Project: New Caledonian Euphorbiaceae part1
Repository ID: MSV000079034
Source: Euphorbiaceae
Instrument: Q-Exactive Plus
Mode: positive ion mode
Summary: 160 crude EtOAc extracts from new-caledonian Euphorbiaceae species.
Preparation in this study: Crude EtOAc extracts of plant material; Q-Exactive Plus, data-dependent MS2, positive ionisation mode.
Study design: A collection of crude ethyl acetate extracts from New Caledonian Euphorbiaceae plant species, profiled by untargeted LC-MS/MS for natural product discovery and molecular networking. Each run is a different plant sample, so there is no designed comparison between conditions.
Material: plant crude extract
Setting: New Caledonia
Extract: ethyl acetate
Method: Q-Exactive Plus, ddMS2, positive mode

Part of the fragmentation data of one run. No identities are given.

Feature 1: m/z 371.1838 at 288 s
371.1834 999
327.1935 455
328.1979 39
130.9785 19
52.9138 18
118.1204 18

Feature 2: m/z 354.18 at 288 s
309.1827 999
354.1755 461
310.1857 362
311.1884 31

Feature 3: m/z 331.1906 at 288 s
135.0806 999
163.1118 627
285.1850 585
175.1483 501
105.0702 429
151.1117 423
191.1431 386
267.1746 349
81.0340 332
95.0497 283
119.0859 260
221.1536 233
149.0965 210
133.1015 180
203.1431 177
123.0806 169
215.1068 153
225.1276 152

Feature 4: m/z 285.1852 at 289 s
163.1115 999
105.0701 995
135.0803 757
81.0339 565
203.1428 560
285.1844 462
267.1737 369
95.0494 358
191.1428 269
149.0959 205
133.1012 191
107.0856 191
123.0805 166
119.0855 165
225.1272 145
151.1114 143
215.1069 140
183.1165 126

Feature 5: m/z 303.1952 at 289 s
189.1637 999
121.1013 986
119.0858 690
81.0704 646
107.0858 551
133.1013 501
109.1015 495
93.0703 495
95.0859 492
149.1324 477
137.0597 448
105.0701 415
147.1171 365
155.0705 342
145.1013 306
135.1171 257
203.1063 244
109.0650 241

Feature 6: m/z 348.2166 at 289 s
105.0702 999
285.1849 361
193.1223 289
119.0856 182
205.1227 162
121.1013 160
139.0755 145
111.0444 116
229.1225 109
95.0859 107
133.1011 101
153.0907 101
107.0858 98
217.1227 93
167.1064 82
287.2007 82
109.1012 70
93.0702 64

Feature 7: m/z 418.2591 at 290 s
121.1014 999
224.1281 918
372.2533 847
354.2430 693
238.1441 692
269.1899 644
98.0605 590
290.1754 491
251.1791 446
206.1174 390
182.0814 356
164.0706 346
220.1332 346
86.0605 331
241.1954 331
63.9357 323
135.0803 300
187.1114 241

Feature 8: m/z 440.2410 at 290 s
396.2512 999
397.2545 198
440.2408 186
64.2752 22

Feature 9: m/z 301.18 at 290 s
81.0340 999
179.1066 872
111.0442 826
95.0859 816
191.1429 814
107.0858 807
93.0703 771
135.1168 609
135.0805 602
139.0753 570
95.0496 569
119.0855 549
121.1013 544
105.0701 528
301.1796 527
255.1742 500
151.0753 459
109.1014 439

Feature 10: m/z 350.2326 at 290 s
287.2003 999
205.1222 771
121.1013 654
139.0753 593
107.0858 388
95.0859 367
153.0910 345
217.1222 333
191.1065 332
135.1168 271
109.1015 270
95.0495 229
93.0702 195
288.2043 182
231.1375 170
105.0702 159
81.0704 155
149.1326 145

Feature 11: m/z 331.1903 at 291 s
135.0804 999
163.1117 544
285.1847 407
151.1117 362
81.0340 294
191.1428 270
95.0495 250
149.0961 183
286.1883 178
123.0806 171
133.1012 158
267.1742 157
136.0839 142
164.1150 129
215.1070 122
107.0857 121
203.1431 115
175.1480 107

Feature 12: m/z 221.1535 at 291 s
125.0598 999
175.1481 482
203.1430 350
137.0596 250
81.0704 241
119.0856 240
107.0858 183
133.1012 178
147.1167 141
79.0547 140
135.1168 133
95.0858 117
221.1536 114
105.0701 94
203.1789 90
93.0702 87
185.1324 87
121.1013 82

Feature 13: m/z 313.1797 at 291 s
135.0805 999
163.1117 469
81.0340 331
267.1740 293
95.0495 224
191.1435 198
151.1118 188
285.1848 177
149.0962 154
107.0858 147
313.1791 144
123.0808 141
203.1434 130
133.1012 124
215.1065 106
105.0702 82
95.0859 81
225.1284 77

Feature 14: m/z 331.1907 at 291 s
135.0804 999
285.1847 611
163.1118 582
191.1431 366
151.1116 355
81.0339 320
267.1749 320
105.0703 304
95.0496 283
133.1010 233
175.1479 208
119.0856 195
123.0809 186
149.0964 185
225.1274 153
215.1072 150
95.0860 149
107.0858 147

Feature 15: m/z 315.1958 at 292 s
95.0495 999
97.0652 735
125.0598 556
315.1952 506
109.0651 418
81.0704 383
81.0340 377
107.0858 365
121.1014 297
269.1901 273
93.0703 253
95.0858 203
297.1846 202
67.0549 174
105.0703 169
149.0962 169
79.0546 159
175.1481 158

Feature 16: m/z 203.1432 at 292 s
81.0704 999
119.0858 785
203.1432 761
109.0651 742
133.1013 718
147.1169 679
185.1326 629
95.0860 484
105.0702 483
161.0962 447
147.0805 447
175.1482 437
121.1014 366
109.1015 358
107.0859 314
161.1324 264
157.1012 250
143.0856 244

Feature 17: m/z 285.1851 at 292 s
105.0701 999
163.1115 836
135.0804 663
285.1846 663
267.1740 556
203.1428 516
81.0340 438
95.0495 314
191.1427 261
239.1789 226
119.0856 214
107.0856 207
183.1169 202
145.1011 200
133.1010 198
123.0803 180
197.1322 173
95.0857 161

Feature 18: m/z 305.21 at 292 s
121.1012 999
93.0702 345
95.0858 335
107.0858 303
81.0703 257
135.1167 214
179.1065 186
139.0752 178
109.1012 170
191.1066 159
287.2004 156
153.0908 156
133.1012 149
125.0597 126
205.1221 124
139.1117 116
167.1066 113
231.1377 110

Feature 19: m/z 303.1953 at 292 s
121.1013 999
133.1011 776
95.0859 745
81.0704 735
189.1638 715
107.0858 683
119.0856 677
109.1014 634
93.0702 548
105.0701 501
137.0595 452
147.1167 431
155.0701 410
149.1324 332
63.9391 314
135.1167 313
145.1010 296
111.0443 243

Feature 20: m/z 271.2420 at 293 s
271.2418 999
215.1793 502
95.0859 309
159.1168 298
201.1636 270
145.1011 262
109.1014 260
81.0704 213
161.1324 201
119.0857 195
173.1326 181
187.1481 176
121.1013 174
107.0858 168
147.1168 161
175.1482 160
149.1324 154
133.1012 152

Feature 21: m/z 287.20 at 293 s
121.1014 999
93.0703 779
107.0858 745
95.0860 739
139.0754 587
135.1168 495
109.1014 420
81.0704 416
105.0703 360
153.0909 320
287.2006 300
145.1014 287
205.1223 272
119.0857 271
231.1379 251
133.1012 224
217.1222 217
79.0548 217

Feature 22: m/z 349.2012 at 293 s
107.0859 999
287.2007 961
121.1014 876
105.0703 772
205.1225 720
95.0859 700
139.0755 550
81.0704 479
109.1015 475
135.1169 443
119.0859 436
93.0703 433
217.1223 323
153.0911 311
191.1064 308
133.1014 304
145.1014 286
147.1166 283

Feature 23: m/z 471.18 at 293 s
245.0467 999
261.0415 319
297.1143 234
115.9641 229
116.9720 171
263.0580 153
273.0541 110
269.0834 104
299.1294 98
209.0468 95
246.0509 95
291.0518 74
228.0549 72
313.1099 72
247.0259 62
231.0312 59
145.0157 51
231.0678 49

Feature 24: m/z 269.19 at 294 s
269.1897 999
119.0856 399
185.1323 398
105.0701 256
251.1792 239
209.1323 202
195.1167 197
95.0858 192
133.1010 191
157.1010 185
145.1012 180
81.0703 176
81.0339 173
225.1634 167
199.1116 163
109.1013 160
107.0857 148
169.1010 145

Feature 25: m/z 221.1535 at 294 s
175.1481 999
125.0598 472
119.0857 387
133.1012 253
147.1167 230
203.1431 223
81.0704 183
107.0858 181
95.0859 145
221.1534 133
137.0596 126
176.1514 121
105.0701 121
203.1794 117
161.1325 99
135.1168 99
121.1014 89
93.0703 84

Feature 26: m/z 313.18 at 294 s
135.0804 999
267.1742 969
81.0340 806
95.0496 594
313.1791 566
163.1117 442
105.0701 350
225.1276 335
107.0858 334
145.1011 286
121.0651 280
149.0960 268
285.1850 263
173.1326 254
211.1122 207
95.0859 205
133.1013 202
191.1428 198

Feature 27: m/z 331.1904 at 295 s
95.0494 999
313.1793 856
135.0802 809
81.0338 807
107.0857 666
285.1844 564
121.0649 506
163.1117 500
105.0701 420
151.1115 334
191.1429 319
267.1737 314
175.1479 310
125.0598 283
149.0958 277
173.1322 257
95.0859 250
331.1897 250

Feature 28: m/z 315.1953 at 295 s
315.1956 999
81.0339 827
107.0856 700
95.0494 698
109.1014 692
269.1898 687
95.0859 555
105.0701 501
135.0803 496
119.0856 495
175.1482 484
149.0958 466
121.1011 465
145.1011 464
297.1848 451
93.0704 426
133.1010 376
251.1794 367

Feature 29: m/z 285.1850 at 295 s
105.0701 999
285.1851 218
267.1741 186
119.0857 156
163.1116 134
135.0805 130
81.0340 102
203.1432 94
239.1789 92
183.1165 82
95.0858 81
145.1010 80
133.1012 78
95.0495 74
107.0858 63
106.0736 62
229.1228 61
93.0702 61

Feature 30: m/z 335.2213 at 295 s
121.1013 999
149.1323 544
109.1014 504
95.0858 494
81.0704 485
93.0702 452
107.0858 378
137.0596 372
135.1167 331
145.1011 281
147.1168 245
119.0855 240
109.0650 229
285.1849 223
155.0702 217
161.1326 215
175.1480 203
105.0702 202
